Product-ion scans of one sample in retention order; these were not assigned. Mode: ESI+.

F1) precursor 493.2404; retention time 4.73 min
129.0682  45
148.1158  45
165.1308  60
171.1133  40
175.1062  42
239.0891  67
251.1280  41
306.1236  42
331.6692  38
355.2726  39
419.2664  45
491.2614  91
491.2985  105
493.2416  1000

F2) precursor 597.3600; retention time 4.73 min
133.0594  124
167.0681  119
171.0990  144
195.0594  160
211.0902  183
353.2272  282
354.2256  124
354.2469  199
379.2044  223
409.2573  192
537.2972  122
570.8276  119
595.3480  396
597.3607  1000

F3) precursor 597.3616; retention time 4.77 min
191.1014  42
199.1503  60
277.1794  42
303.1478  44
335.2147  64
353.2237  59
354.2178  41
379.2122  56
409.2544  61
439.2246  64
579.3530  74
594.3463  61
595.3414  103
597.3587  1000

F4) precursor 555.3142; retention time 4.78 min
105.0679  288
107.0846  235
119.0793  256
171.1013  233
183.1000  218
227.1274  305
228.1286  270
245.1401  346
261.1003  244
277.2130  360
295.2259  230
417.2153  241
539.3540  363
555.3181  1000

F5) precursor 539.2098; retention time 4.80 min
105.0756  27
123.0689  26
125.1013  29
161.0979  27
173.0776  41
199.0975  28
217.1105  42
227.1309  47
277.2197  30
305.1348  26
341.1239  29
367.1323  39
537.3290  61
539.2095  1000

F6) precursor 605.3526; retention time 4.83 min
191.1085  186
245.1331  181
247.1214  181
319.1850  224
331.1911  171
351.2172  160
369.2403  196
387.2331  209
407.1984  165
545.3079  162
569.3456  175
587.3582  160
603.3769  1000
605.3505  338

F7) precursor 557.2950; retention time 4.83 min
119.0848  412
123.0557  348
137.0974  540
227.1270  1000
261.1127  578
279.1494  551
307.1492  358
333.2023  353
363.2030  455
419.2501  428
535.3199  315
541.3243  406
555.2941  781
557.3026  877

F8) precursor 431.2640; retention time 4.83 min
117.0710  317
133.1095  355
175.1040  421
200.0943  323
205.0867  344
233.1097  361
263.1975  323
299.2827  317
345.2027  497
351.1754  344
387.2220  361
387.2523  415
429.2817  1000
431.2599  765

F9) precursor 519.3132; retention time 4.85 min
105.0722  55
106.0524  61
123.1087  53
183.0894  64
233.1149  61
333.2113  63
345.1990  99
363.2235  115
402.2285  55
403.2581  53
516.2811  58
516.3165  71
517.3196  307
519.3177  1000

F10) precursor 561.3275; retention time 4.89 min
125.0957  563
171.1027  310
227.1260  407
245.1386  248
249.1443  223
275.1236  215
277.1838  228
279.1569  271
363.2151  240
373.2187  238
416.2376  256
545.3441  271
559.3213  1000
559.3661  368

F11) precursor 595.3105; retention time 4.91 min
123.0800  216
209.0774  324
210.0831  187
267.1487  285
361.1583  227
407.1977  317
407.2265  216
409.2234  412
435.1996  272
563.3536  264
589.7951  190
593.3260  390
593.3605  675
595.3165  1000

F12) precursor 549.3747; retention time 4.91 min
97.0980  49
107.0840  64
125.0984  88
171.1012  74
191.1032  77
193.1157  52
227.1287  145
349.2032  55
387.2385  67
529.3355  51
546.3162  68
547.3531  400
547.4248  57
549.3728  1000

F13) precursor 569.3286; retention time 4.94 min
97.0633  244
125.0940  223
183.1022  185
211.0945  197
211.1349  203
227.1303  185
245.1516  205
331.1910  226
333.1997  179
352.2168  220
566.3667  192
567.2731  220
567.3494  321
569.3279  1000

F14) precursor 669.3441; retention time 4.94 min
121.0985  152
147.1154  130
153.0910  130
207.1279  118
211.0884  125
213.1142  122
227.1452  140
239.1472  129
267.1197  136
441.2161  119
463.2132  138
473.2425  122
667.3321  627
669.3513  1000

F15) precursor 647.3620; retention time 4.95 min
97.1005  409
107.0841  365
121.0948  405
135.0771  609
171.1001  685
213.1123  671
227.1236  582
253.1488  440
321.1411  409
323.1884  409
347.1795  511
349.1951  476
415.2320  396
645.3900  1000

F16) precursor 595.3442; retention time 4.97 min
171.0999  199
209.1199  240
227.1217  194
245.1326  238
279.1642  179
309.1721  194
351.2122  245
407.2420  181
421.2433  175
592.3338  231
592.3659  240
593.3232  251
593.3677  177
595.3470  1000

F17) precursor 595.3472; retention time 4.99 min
149.0977  75
163.1072  79
221.1189  76
227.1297  99
245.1436  89
351.2103  99
407.2471  81
409.2137  178
437.2191  85
439.2273  122
469.2509  83
495.2654  79
593.3311  133
595.3454  1000

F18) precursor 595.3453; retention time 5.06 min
125.0933  281
138.0629  223
195.1065  278
204.1053  197
291.1956  269
293.2010  256
351.1724  259
379.2006  275
409.2294  220
437.2144  359
575.3250  298
579.3773  298
593.3369  715
595.3410  1000

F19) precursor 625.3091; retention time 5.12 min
151.1105  92
161.1044  88
163.1094  69
171.1008  161
211.0948  238
227.1274  216
252.1290  67
397.2193  67
415.2297  83
416.2295  79
437.2117  281
438.2193  117
622.3878  116
625.3184  1000

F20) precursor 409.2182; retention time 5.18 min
107.0889  126
136.0725  144
161.0612  129
173.0908  193
174.1301  129
209.0768  134
227.0653  150
243.1085  139
267.0891  126
328.1508  167
333.2094  157
334.1974  126
384.1943  131
409.2148  1000

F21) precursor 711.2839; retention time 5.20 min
94.0815  98
107.0859  125
177.0964  95
184.0735  136
341.1659  145
393.1619  101
397.2191  225
513.1894  128
707.3590  148
708.3954  99
709.3658  106
709.4021  131
709.4468  173
711.2805  1000

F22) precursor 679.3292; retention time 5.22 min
107.0837  273
123.0438  249
163.1461  238
171.1028  232
191.1108  229
211.0966  388
231.1376  232
335.2179  292
365.1393  224
491.2236  495
638.3600  317
677.3657  287
677.4041  369
679.3293  1000

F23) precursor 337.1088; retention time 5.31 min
105.0342  1000
121.0217  394
123.0403  600
125.0245  303
135.0471  303
148.9906  315
149.9800  291
160.9927  667
162.9875  400
169.0917  321
206.8361  297
282.0665  297
325.2078  382
335.1709  309

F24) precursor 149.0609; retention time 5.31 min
47.9414  42
56.0717  50
75.8920  47
97.0986  42
105.0339  1000
105.0718  54
106.0349  146
106.0561  76
136.8601  46
149.0611  510

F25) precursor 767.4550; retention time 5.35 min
107.0838  107
125.0963  63
131.0833  80
171.1011  111
191.1124  88
211.0957  136
227.1285  138
281.1303  59
353.2346  67
437.2181  189
579.3458  144
580.3414  65
765.4212  84
767.4539  1000

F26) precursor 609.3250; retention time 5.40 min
109.1000  168
171.1036  166
211.0936  169
227.1323  154
267.1538  130
294.1865  123
339.2530  217
399.2333  111
421.2195  531
422.2386  109
437.2096  286
606.3752  109
607.3516  195
609.3236  1000

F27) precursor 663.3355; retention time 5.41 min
233.1161  231
249.1082  376
275.1529  231
321.1759  222
337.1032  225
349.1994  299
361.1813  290
475.2264  361
477.2517  296
511.3860  278
547.3553  222
661.3864  367
661.4274  320
663.3430  1000

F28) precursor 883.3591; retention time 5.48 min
169.0997  149
209.1108  176
309.1395  182
368.1476  158
493.2932  137
513.1949  182
517.2788  205
539.2073  259
545.3291  167
547.3558  149
571.3246  167
880.4575  176
881.5033  266
883.3487  1000

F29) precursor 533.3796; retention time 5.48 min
123.0427  82
125.0892  96
159.1181  90
205.1270  84
246.1424  114
261.1399  87
271.1641  84
277.1729  108
337.1054  94
449.3004  85
517.3074  91
531.3014  123
531.3618  528
533.3804  1000

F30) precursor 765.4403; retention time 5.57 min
175.1121  113
227.1313  164
275.1982  116
291.1589  124
323.1924  131
351.2116  224
437.2100  133
439.2191  182
577.3432  149
578.3373  180
579.3547  116
762.4536  110
763.4330  280
765.4371  1000

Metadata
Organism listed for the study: Homo sapiens
Mass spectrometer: maXis
Study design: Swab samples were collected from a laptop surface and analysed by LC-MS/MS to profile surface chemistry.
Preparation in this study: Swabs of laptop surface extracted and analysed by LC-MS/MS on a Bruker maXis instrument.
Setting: laptop surface
Material: laptop surface swab
Title: laptop v3
MassIVE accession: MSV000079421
